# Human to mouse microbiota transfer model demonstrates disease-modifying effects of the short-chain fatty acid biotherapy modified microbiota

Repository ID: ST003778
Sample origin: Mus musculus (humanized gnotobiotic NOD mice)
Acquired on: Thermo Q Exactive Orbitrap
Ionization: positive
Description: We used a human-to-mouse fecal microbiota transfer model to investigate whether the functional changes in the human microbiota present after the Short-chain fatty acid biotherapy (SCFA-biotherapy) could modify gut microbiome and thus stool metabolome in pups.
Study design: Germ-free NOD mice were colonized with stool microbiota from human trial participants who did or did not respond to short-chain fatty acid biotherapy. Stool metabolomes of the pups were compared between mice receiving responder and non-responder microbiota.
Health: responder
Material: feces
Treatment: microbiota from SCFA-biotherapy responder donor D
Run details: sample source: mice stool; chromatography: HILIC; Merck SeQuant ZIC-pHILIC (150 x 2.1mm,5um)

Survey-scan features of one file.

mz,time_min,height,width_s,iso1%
305.1237,11.81,1.8e6,13,-
351.1768,11.81,1.8e6,17,-
214.1080,11.81,1.8e6,30,-
147.0768,11.81,1.1e6,24,-
175.0719,11.82,3.7e6,17,-
373.1590,11.82,1.4e6,18,-
346.1114,11.82,1.4e6,25,-
313.1034,11.82,1.1e6,33,-
259.1406,11.82,9.7e5,17,-
206.0452,11.85,2.5e6,38,-
192.1237,11.85,2.3e6,16,-
202.1192,11.87,2.6e6,18,-
222.0547,11.87,1.8e6,16,-
301.1386,11.87,1.6e6,29,-
220.0821,11.87,1.1e6,69,-
201.1071,11.88,1.4e6,25,-
319.1506,11.88,1.3e6,26,-
331.1296,11.88,1.2e6,35,-
155.0108,11.88,9.8e5,14,-
499.2037,11.90,1.2e6,55,-
272.1358,11.90,1.1e6,36,-
380.1963,11.90,9.2e5,25,-
230.1392,11.91,4.0e6,19,15
205.0826,11.91,2.5e6,36,-
347.1247,11.91,2.0e6,29,-
261.1291,11.91,1.1e6,34,-
228.0985,11.93,4.9e6,18,-
313.1533,11.93,3.3e6,18,-
355.1496,11.93,1.1e6,36,-
174.1130,11.94,3.6e6,18,-
323.1606,11.94,1.7e6,20,-
383.1507,11.94,9.6e5,7,-
367.1501,11.94,9.2e5,36,-
315.0887,11.96,3.5e6,63,-
317.1602,11.96,1.2e6,15,-
240.0732,11.97,1.6e6,16,-
294.1083,11.97,1.5e6,27,-
288.2037,11.97,1.2e6,30,-
263.1118,11.99,2.0e6,18,-
253.0818,11.99,9.3e5,57,-
234.0778,12.00,4.6e6,88,-
238.0714,12.00,4.3e6,47,-
258.1337,12.00,2.4e6,21,-
185.0564,12.00,1.8e6,12,-
224.0560,12.00,1.6e6,9,-
264.1448,12.00,1.5e6,25,-
234.0438,12.00,1.3e6,15,-
329.0845,12.00,1.1e6,73,-
427.1827,12.00,1.0e6,37,-
292.1033,12.02,3.4e6,81,-
144.0771,12.02,2.6e6,13,-
104.0708,12.02,2.1e6,24,-
276.0710,12.02,1.8e6,10,-
185.0927,12.02,1.3e6,26,-
368.2183,12.02,1.1e6,19,-
217.1553,12.04,2.9e6,16,-
285.0545,12.04,2.7e6,14,-
298.1285,12.04,1.1e6,23,-
311.1604,12.04,1.1e6,15,-
274.1766,12.04,1.1e6,15,-
196.0720,12.04,9.9e5,17,-
213.1239,12.05,3.1e6,24,-
401.2033,12.05,1.2e6,21,-
154.0503,12.07,1.0e6,23,-
289.1756,12.08,2.5e6,14,-
366.1306,12.08,1.0e6,22,-
330.1539,12.10,3.4e6,47,-
173.1119,12.10,9.5e5,16,-
246.0611,12.10,9.2e5,8,-
168.0660,12.11,4.1e6,15,-
187.0719,12.11,4.0e6,15,-
325.1010,12.11,3.6e6,20,14
308.1351,12.11,3.4e6,78,-
279.1322,12.11,1.5e6,15,-
260.1973,12.11,1.4e6,19,-
196.0611,12.13,2.3e6,36,-
399.1867,12.13,2.1e6,13,-
169.0612,12.13,9.8e5,13,-
374.0413,12.14,2.1e6,15,-
385.1232,12.14,1.2e6,16,-
204.1237,12.16,3.5e6,26,-
164.0459,12.16,1.8e6,23,-
287.1606,12.16,1.6e6,17,-
204.0983,12.16,1.4e6,28,-
401.1669,12.16,1.2e6,54,-
209.0541,12.16,1.2e6,12,-
228.0333,12.17,2.0e6,25,-
398.1403,12.17,1.1e6,27,-
225.0742,12.17,1.0e6,30,-
492.2214,12.17,1.0e6,11,-
181.0977,12.19,1.2e6,17,-
364.1439,12.19,1.1e6,18,-
203.1032,12.20,3.7e6,21,-
271.1411,12.20,2.3e6,20,-
247.0795,12.20,1.1e6,46,-
421.1823,12.20,9.6e5,16,-
304.1526,12.22,3.1e6,37,22
411.0573,12.22,3.0e6,52,-
399.1785,12.22,1.9e6,22,-
184.1086,12.22,1.6e6,25,-
266.1243,12.22,1.0e6,41,-
218.1391,12.22,9.1e5,28,-
275.1239,12.23,3.8e6,72,-
268.0929,12.23,3.7e6,49,-
242.1141,12.23,3.6e6,49,-
341.1472,12.23,1.7e6,15,-
357.1421,12.23,1.0e6,35,-
381.1657,12.23,9.1e5,15,-
276.1075,12.25,1.6e6,21,-
318.0813,12.26,3.9e6,19,-
320.1345,12.28,2.0e6,33,-
372.1960,12.28,1.6e6,19,-
384.2129,12.28,1.2e6,27,-
262.1494,12.28,8.9e5,26,-
254.1502,12.29,2.0e6,17,-
222.0769,12.29,1.7e6,22,-
346.1619,12.29,1.7e6,17,-
194.1030,12.29,1.6e6,31,-
425.1773,12.29,1.4e6,14,-
404.1666,12.29,1.3e6,23,-
280.1045,12.29,1.3e6,41,-
132.1027,12.29,9.2e5,23,-
340.1608,12.31,1.4e6,15,-
290.1544,12.31,1.3e6,17,-
261.1815,12.31,9.5e5,12,-
411.1384,12.31,8.8e5,25,-
241.1298,12.32,4.2e6,17,-
291.1555,12.32,3.5e6,35,-
360.1652,12.32,1.3e6,44,-
269.1501,12.32,1.2e6,21,-
321.1151,12.32,1.0e6,31,-
447.1591,12.34,1.6e6,15,-
203.1396,12.34,9.9e5,13,-
229.0816,12.34,9.0e5,22,-
339.1545,12.35,4.2e6,24,-
433.0392,12.35,1.1e6,53,-
230.0642,12.35,9.5e5,30,-
168.0696,12.35,8.9e5,10,-
357.1788,12.37,3.9e6,19,-
274.1402,12.37,3.6e6,18,-
354.2028,12.37,1.1e6,19,-
313.1530,12.37,1.0e6,13,-
288.1923,12.37,1.0e6,12,-
203.0532,12.38,1.0e6,25,-
410.1672,12.40,1.8e6,54,-
345.1293,12.40,1.3e6,22,-
206.0664,12.41,2.6e6,15,-
224.1287,12.41,2.4e6,17,-
371.1443,12.41,2.0e6,26,-
254.1240,12.41,1.1e6,29,-
309.1295,12.41,1.0e6,14,-
414.1613,12.41,9.7e5,21,-
302.0855,12.41,8.7e5,25,-
191.1113,12.43,3.5e6,22,-
214.0718,12.43,3.4e6,56,-
336.0670,12.43,2.5e6,22,-
409.1822,12.43,2.3e6,14,-
233.1333,12.43,2.0e6,13,-
291.1193,12.43,1.8e6,27,-
245.1500,12.43,1.4e6,25,-
276.0963,12.43,1.2e6,18,-
425.2400,12.44,4.6e6,13,28
211.1060,12.44,3.4e6,11,-
299.1211,12.44,2.1e6,26,-
413.1554,12.44,1.7e6,21,-
234.1340,12.44,1.7e6,25,-
262.0926,12.44,1.5e6,24,-
295.0919,12.44,1.3e6,44,-
248.1496,12.44,1.2e6,24,-
190.0717,12.44,1.1e6,21,-
316.1517,12.44,1.1e6,35,-
247.1407,12.44,1.1e6,15,-
225.1347,12.44,1.0e6,23,-
341.1341,12.44,1.0e6,14,-
116.0370,12.44,9.1e5,6,-
258.0974,12.46,4.5e6,44,-
240.1234,12.46,4.3e6,15,-
253.1552,12.46,3.1e6,13,-
152.0765,12.46,1.2e6,8,-
394.1979,12.46,9.1e5,29,-
369.1652,12.46,9.0e5,18,-
402.2397,12.47,1.8e6,44,-
216.1234,12.47,1.7e6,18,-
314.1714,12.47,1.7e6,14,-
208.1186,12.47,1.6e6,17,-
210.0627,12.47,1.4e6,14,-
279.1190,12.47,1.1e6,20,-
224.0653,12.47,9.5e5,13,-
134.0814,12.49,3.9e6,15,-
152.0571,12.49,3.8e6,16,-
343.1630,12.49,3.4e6,15,-
234.1450,12.49,1.8e6,15,-
174.0391,12.49,1.2e6,14,-
222.1340,12.51,3.5e6,15,-
258.1337,12.51,3.3e6,16,-
208.1812,12.51,9.5e5,17,-
402.1509,12.51,8.8e5,20,-
273.0018,12.52,1.4e6,18,-
342.1398,12.54,4.1e6,17,-
329.1829,12.54,2.1e6,18,-
219.1345,12.54,1.4e6,46,-
359.1625,12.54,1.3e6,14,-
323.1606,12.55,1.1e6,24,-
116.0540,12.57,4.2e6,6,-
168.9464,12.57,2.0e6,78,-
384.1559,12.57,9.5e5,10,-
116.1014,12.58,3.0e6,8,-
162.0554,12.58,2.3e6,15,-
345.1651,12.58,1.5e6,19,-
427.2450,12.58,1.1e6,16,-
175.0605,12.58,1.0e6,7,-
171.1131,12.60,2.9e6,21,-
701.4941,12.60,2.1e6,67,-
224.0557,12.60,1.7e6,15,-
244.1295,12.60,1.5e6,13,-
172.0720,12.60,1.4e6,29,-
366.1308,12.60,1.2e6,20,-
114.0663,12.60,1.1e6,17,-
167.0819,12.60,9.5e5,8,-
383.1546,12.61,4.6e6,31,-
176.1285,12.61,4.2e6,15,-
379.1713,12.61,2.1e6,22,-
247.1655,12.61,1.6e6,23,-
383.2290,12.61,1.2e6,25,-
308.1610,12.61,1.0e6,33,-
297.0799,12.61,9.4e5,6,-
255.1066,12.63,2.1e6,29,-
363.1772,12.63,2.0e6,25,-
439.1871,12.63,1.3e6,13,-
310.1500,12.64,3.0e6,15,-
240.1347,12.64,1.9e6,20,-
387.1760,12.64,1.3e6,24,-
476.3296,12.64,1.2e6,63,-
200.1763,12.66,2.0e6,19,-
405.1356,12.66,1.1e6,29,-
163.1162,12.66,1.0e6,14,-
273.1448,12.67,4.0e6,21,-
333.1777,12.67,2.9e6,12,-
173.0925,12.67,1.5e6,45,-
217.1550,12.67,1.2e6,17,-
327.1577,12.69,3.9e6,22,-
116.1055,12.69,3.6e6,8,-
160.0349,12.69,3.2e6,12,-
200.0275,12.69,2.9e6,15,-
116.0898,12.69,2.1e6,9,-
229.1550,12.69,1.8e6,16,-
342.2388,12.69,1.2e6,16,-
195.1133,12.69,1.2e6,14,-
121.0814,12.69,9.6e5,15,-
286.1276,12.70,4.9e6,20,-
331.1503,12.70,1.6e6,19,-
306.0812,12.70,1.2e6,19,-
407.1054,12.72,1.5e6,44,-
299.1602,12.72,1.0e6,20,-
224.0922,12.73,1.8e6,17,-
157.0975,12.73,9.4e5,25,-
475.3261,12.75,4.0e6,77,-
284.0998,12.75,3.3e6,27,-
116.1011,12.75,2.2e6,7,-
384.1563,12.75,1.0e6,11,-
268.1178,12.75,9.5e5,33,-
288.2035,12.76,4.4e6,20,14
289.1393,12.76,2.2e6,27,-
259.0926,12.76,1.9e6,18,-
247.0580,12.76,1.6e6,25,-
357.1421,12.76,1.4e6,27,-
275.0742,12.76,1.3e6,27,-
702.4971,12.76,1.3e6,13,-
418.1973,12.76,1.1e6,40,-
285.1569,12.76,1.0e6,13,-
375.1399,12.78,2.7e6,25,-
278.0641,12.78,1.4e6,11,-
256.1295,12.78,1.1e6,12,-
331.1148,12.78,9.3e5,29,-
337.1621,12.79,2.8e6,16,-
186.1130,12.79,2.0e6,17,-
799.1717,12.79,1.5e6,25,-
133.0497,12.79,1.3e6,11,-
314.1239,12.79,1.2e6,12,-
208.1814,12.79,9.7e5,21,-
411.2613,12.79,8.8e5,18,-
292.1393,12.81,2.2e6,45,-
196.0588,12.81,2.1e6,25,-
320.0976,12.81,1.2e6,21,-
375.1769,12.81,1.2e6,29,-
341.1343,12.81,1.1e6,27,-
161.1004,12.81,1.0e6,12,-
315.1683,12.81,1.0e6,18,-
298.1150,12.82,4.8e6,21,-
411.2245,12.82,4.8e6,22,-
143.0818,12.82,2.3e6,15,-
184.0721,12.82,1.7e6,12,-
210.0979,12.82,1.6e6,19,-
308.1609,12.82,1.4e6,17,-
169.0281,12.82,1.1e6,9,-
298.1293,12.84,1.3e6,24,-
398.1565,12.84,1.2e6,13,-
306.1377,12.84,9.8e5,22,-
128.0708,12.85,3.5e6,26,-
210.1130,12.85,2.7e6,25,-
218.0404,12.85,1.2e6,28,-
307.1019,12.85,1.0e6,20,-
192.0872,12.87,3.5e6,28,-
189.0875,12.87,3.4e6,15,-
391.1871,12.87,3.2e6,14,33
303.1551,12.87,3.0e6,14,-
215.0532,12.87,2.6e6,14,-
226.0824,12.87,1.2e6,17,-
368.1823,12.87,1.1e6,16,-
176.6031,12.87,1.0e6,13,-
260.1970,12.88,2.8e6,20,-
174.0876,12.88,2.8e6,15,-
256.1178,12.88,2.4e6,16,-
221.1136,12.88,1.7e6,16,-
248.1246,12.88,1.7e6,15,-
234.9183,12.88,1.1e6,30,-
227.0645,12.90,1.7e6,28,-
182.0561,12.90,9.9e5,18,-
176.0841,12.90,8.7e5,15,-
350.0960,12.91,2.2e6,18,-
351.2507,12.91,1.3e6,25,-
329.0844,12.91,1.0e6,38,-
476.2360,12.93,1.5e6,13,-
321.1302,12.93,1.5e6,23,-
275.1362,12.93,1.3e6,22,-
343.1122,12.93,1.3e6,19,-
314.1709,12.93,1.1e6,17,-
381.1654,12.93,1.0e6,11,-
240.0969,12.94,1.8e6,24,-
397.1221,12.94,1.4e6,30,-
163.0605,12.94,9.4e5,21,-
161.1310,12.96,2.7e6,12,-
155.0108,12.96,1.8e6,10,-
287.0939,12.96,1.5e6,15,-
325.1389,12.96,1.2e6,18,-
439.1877,12.96,1.1e6,37,-
242.0918,12.96,1.1e6,20,-
492.1696,12.97,1.5e6,15,-
254.1239,12.97,1.1e6,23,-
146.0713,12.97,1.0e6,11,-
227.1395,12.97,1.0e6,22,-
434.1666,12.97,9.3e5,25,-
295.0914,12.97,9.0e5,31,-
343.1634,12.97,8.7e5,8,-
234.0777,12.99,4.6e6,56,-
332.1938,12.99,3.2e6,14,-
160.1602,12.99,2.9e6,9,-
160.1516,12.99,2.8e6,12,-
230.1029,12.99,2.3e6,36,-
470.1874,12.99,1.1e6,34,-
314.2079,12.99,1.1e6,21,-
226.0457,12.99,9.6e5,17,-
308.1350,13.00,3.9e6,28,-
160.1856,13.00,1.9e6,11,-
330.1493,13.00,1.5e6,15,-
304.1028,13.00,1.4e6,72,-
294.1190,13.00,1.1e6,43,-
237.1240,13.00,1.1e6,18,-
282.1547,13.00,1.0e6,18,-
359.1581,13.00,9.7e5,15,-
358.1616,13.00,9.5e5,12,-
208.1186,13.02,2.3e6,19,-
280.1398,13.02,1.9e6,31,-
373.2099,13.02,1.3e6,15,-
409.1810,13.02,9.9e5,18,-
381.1654,13.02,9.5e5,20,-
219.0851,13.02,9.0e5,15,-
87.0441,13.02,8.8e5,15,-
192.1090,13.03,4.7e6,17,-
323.0644,13.03,3.0e6,15,-
160.1155,13.03,2.5e6,11,-
319.1626,13.03,2.5e6,21,-
146.1022,13.03,2.4e6,10,-
347.1245,13.03,2.2e6,26,-
161.0924,13.03,2.2e6,20,-
147.1152,13.03,2.1e6,9,-
214.1192,13.03,1.9e6,18,-
298.1017,13.03,1.6e6,24,-
345.0463,13.03,1.5e6,14,-
88.0758,13.03,1.1e6,16,-
119.0493,13.03,1.1e6,18,-
297.1190,13.03,1.0e6,12,-
160.0829,13.03,1.0e6,4,-
382.1717,13.03,9.4e5,20,-
160.1450,13.05,2.6e6,15,-
146.1277,13.05,2.5e6,7,-
290.1229,13.05,2.3e6,59,-
271.1289,13.05,2.3e6,25,-
156.0771,13.05,2.1e6,21,-
147.0443,13.05,1.1e6,17,-
326.1715,13.05,9.5e5,10,-
198.0767,13.07,4.0e6,35,-
330.1162,13.07,2.5e6,28,-
203.1033,13.07,1.8e6,23,-
182.0944,13.07,1.0e6,5,-
268.0804,13.07,8.9e5,38,-
348.1445,13.07,8.8e5,9,-
175.0584,13.08,1.7e6,15,-
204.0639,13.08,1.2e6,16,-
400.2093,13.08,1.2e6,13,-
